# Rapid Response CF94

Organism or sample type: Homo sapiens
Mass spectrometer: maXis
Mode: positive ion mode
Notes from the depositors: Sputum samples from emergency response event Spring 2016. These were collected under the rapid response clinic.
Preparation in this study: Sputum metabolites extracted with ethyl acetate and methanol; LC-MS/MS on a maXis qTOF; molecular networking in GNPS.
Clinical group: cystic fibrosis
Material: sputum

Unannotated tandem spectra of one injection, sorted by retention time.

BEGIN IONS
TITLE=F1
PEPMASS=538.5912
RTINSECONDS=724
123.040 22
198.222 16
254.282 98
255.243 16
264.273 17
269.304 19
282.278 42
282.313 100
283.318 40
451.420 16
482.529 44
492.548 47
493.555 23
496.540 16
506.553 16
509.203 16
536.567 23
536.620 16
END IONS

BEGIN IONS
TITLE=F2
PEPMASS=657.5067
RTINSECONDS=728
122.111 14
148.088 12
309.282 12
349.198 13
353.277 13
355.278 13
356.300 16
361.132 12
371.262 11
375.243 12
383.318 15
384.312 12
401.335 11
429.294 17
523.474 18
588.526 18
655.604 14
657.508 100
END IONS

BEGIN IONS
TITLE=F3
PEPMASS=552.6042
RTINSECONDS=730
226.251 49
254.281 72
255.285 19
266.283 12
268.296 16
269.297 12
270.313 12
282.312 100
283.316 19
457.960 10
464.515 13
492.547 16
493.559 11
496.533 13
520.582 10
521.580 11
532.537 14
550.634 15
END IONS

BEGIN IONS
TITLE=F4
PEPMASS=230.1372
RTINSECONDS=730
104.054 19
106.054 19
107.061 17
108.049 20
137.096 16
143.067 18
147.067 19
148.085 100
149.072 48
150.075 22
168.079 18
171.079 16
172.085 17
184.090 16
188.076 19
189.108 26
228.074 19
230.138 18
END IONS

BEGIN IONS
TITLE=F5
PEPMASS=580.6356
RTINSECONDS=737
130.099 24
151.029 13
181.082 14
235.119 16
254.019 14
254.281 100
282.314 55
296.324 30
307.215 13
333.157 14
343.217 15
347.216 13
391.216 14
465.246 13
465.717 13
492.546 21
493.547 20
580.636 16
END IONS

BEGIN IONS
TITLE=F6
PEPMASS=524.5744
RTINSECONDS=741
91.112 15
142.034 16
226.253 24
240.268 38
254.282 100
255.285 43
268.301 23
282.312 87
283.316 26
286.304 19
324.358 15
436.486 14
437.489 19
493.560 17
506.524 14
521.572 16
522.584 18
524.582 17
END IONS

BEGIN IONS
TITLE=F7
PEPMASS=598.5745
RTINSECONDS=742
122.087 12
163.147 14
179.069 11
197.010 10
219.099 11
277.248 13
282.310 29
284.319 19
311.294 100
312.297 38
325.126 13
363.214 14
388.344 11
466.533 10
493.554 15
539.586 10
540.593 16
598.575 11
END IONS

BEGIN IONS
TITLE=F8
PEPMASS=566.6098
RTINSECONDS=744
139.096 10
158.963 9
202.089 9
250.112 9
251.201 9
254.282 33
255.056 8
260.767 11
269.091 8
282.279 8
282.312 100
283.097 9
283.324 16
436.502 9
508.538 16
510.564 11
520.572 13
521.592 14
END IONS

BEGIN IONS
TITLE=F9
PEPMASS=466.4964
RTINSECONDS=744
113.135 14
135.005 13
167.127 13
170.098 14
171.134 13
179.069 13
179.130 14
191.098 17
198.230 15
212.239 15
224.239 14
243.243 13
271.270 13
279.221 15
372.189 14
383.922 14
450.509 12
466.498 100
END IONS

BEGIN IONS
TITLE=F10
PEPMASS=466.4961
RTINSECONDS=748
125.099 4
140.087 3
166.057 4
175.999 3
181.093 3
242.246 16
256.262 5
273.136 3
275.157 4
283.081 3
293.104 4
305.309 3
349.183 4
367.403 3
385.338 3
407.322 3
410.433 4
466.497 100
END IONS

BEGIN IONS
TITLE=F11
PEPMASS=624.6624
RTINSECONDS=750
226.947 19
254.285 29
255.285 26
264.270 24
282.314 100
286.280 18
287.155 18
492.576 20
494.584 15
495.606 15
508.538 16
509.551 18
512.564 14
520.583 37
539.983 16
606.643 29
622.028 60
622.681 19
END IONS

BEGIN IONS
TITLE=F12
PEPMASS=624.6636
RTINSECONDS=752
157.138 17
241.273 17
254.281 46
269.292 23
282.278 23
282.313 100
283.313 45
286.324 17
492.550 32
520.580 37
521.586 26
522.582 26
540.007 18
540.020 17
621.493 25
622.026 34
623.022 33
624.660 34
END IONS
